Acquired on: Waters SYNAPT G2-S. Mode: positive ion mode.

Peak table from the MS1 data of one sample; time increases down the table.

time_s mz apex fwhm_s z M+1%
587 615.0868 7.2e5 26 1 29
587 467.0714 3.0e4 26 1 21
587 549.1490 1.6e4 26 1 30
587 511.0974 1.4e4 29 - -
587 661.1162 1.0e4 29 - -
587 743.1969 9.5e3 29 1 24
587 485.0821 9.3e3 21 - -
587 156.0421 7.2e3 21 - -
587 761.2079 6.7e3 29 - -
592 137.0458 3.4e4 21 - -
592 507.0500 2.4e4 21 1 19
595 162.1125 1.8e6 21 1 6
595 103.0390 1.2e5 16 1 4
595 102.0914 3.1e4 16 1 6
595 200.0678 1.8e4 12 - -
599 589.1099 3.8e4 12 1 16
599 132.0767 3.7e4 12 - -
599 348.0682 1.3e4 16 - -
608 316.1740 1.2e4 17 - -
608 685.2027 6.9e3 63 - -
613 594.1574 2.1e5 33 1 28
613 577.1309 2.0e5 29 1 28
613 333.0853 1.1e5 14 - -
613 429.1158 4.9e4 29 1 23
613 639.1989 1.8e4 14 - -
613 355.0674 1.0e4 17 1 12
613 703.2343 9.9e3 75 1 44
613 237.0757 6.5e3 59 - -
613 288.2273 6.2e3 17 - -
616 676.2349 5.9e4 33 1 39
616 659.2085 4.3e4 33 1 35
616 786.1994 4.0e4 38 1 47
616 621.1566 2.3e4 59 1 39
616 467.0714 1.9e4 26 1 24
616 769.1720 1.7e4 29 1 37
616 758.3130 1.7e4 33 1 51
616 385.0900 1.2e4 66 1 36
616 485.0835 1.1e4 17 - -
616 193.0492 1.0e4 37 - -
616 746.4179 9.6e3 12 - -
616 741.2868 8.7e3 29 1 39
616 549.1487 8.5e3 42 - -
616 511.0972 7.9e3 26 - -
616 511.1932 7.6e3 66 1 35
616 473.1409 6.3e3 26 1 22
621 304.1745 6.8e5 12 1 13
621 697.1642 2.0e5 47 1 34
621 348.0690 1.3e5 12 - -
621 659.1122 3.0e4 47 1 35
621 647.1121 1.4e4 47 1 38
621 823.2684 8.3e3 47 1 44
621 567.1595 6.4e3 52 1 33
625 807.1282 1.7e5 47 1 66
625 130.0498 6.3e4 16 1 6
625 779.2419 5.0e4 47 1 45
625 422.1036 3.0e4 21 - -
625 222.9875 2.8e4 12 - -
625 759.2046 2.4e4 55 - -
625 741.1897 2.3e4 47 1 40
625 677.1225 2.1e4 50 1 36
625 168.0765 1.8e4 12 - -
625 729.1900 1.2e4 47 1 42
625 839.1545 9.1e3 59 - -
629 385.1270 2.0e5 16 - -
629 136.0617 8.0e4 21 1 7
629 229.1540 1.6e4 16 - -
629 407.1081 1.6e4 12 - -
629 238.0775 7.3e3 25 - -
629 304.1973 7.2e3 25 - -
633 588.1872 2.1e5 14 1 24
633 276.1438 2.4e4 21 - -
633 459.1458 1.8e4 14 - -
633 296.0648 1.1e4 17 - -
633 189.0863 7.6e3 14 - -
637 146.1174 1.8e5 12 - -
637 161.0918 7.0e4 12 - -
637 110.0712 4.7e4 22 - -
637 273.1071 3.8e4 12 - -
637 291.1178 2.4e4 17 - -
637 309.1280 1.6e4 12 - -
637 331.1097 1.0e4 17 - -
637 610.1802 6.4e3 76 - -
642 332.1692 1.0e5 12 - -
642 347.0839 4.5e4 12 1 30
642 225.0864 1.8e4 17 - -
642 350.0829 1.8e4 22 - -
642 208.0599 1.3e4 17 - -
642 274.1862 1.1e4 12 - -
642 147.0761 8.2e3 12 - -
642 319.1496 6.3e3 17 - -
646 290.1588 8.9e5 14 1 11
646 348.0693 4.3e4 26 - -
646 288.2273 9.0e3 12 - -
646 758.2170 8.1e3 63 - -
651 160.1331 7.1e5 16 - -
651 276.1435 2.7e5 12 - -
651 270.0633 3.3e4 12 - -
651 252.0529 1.8e4 12 - -
654 258.1097 7.2e5 12 1 7
654 334.1848 1.9e4 12 - -
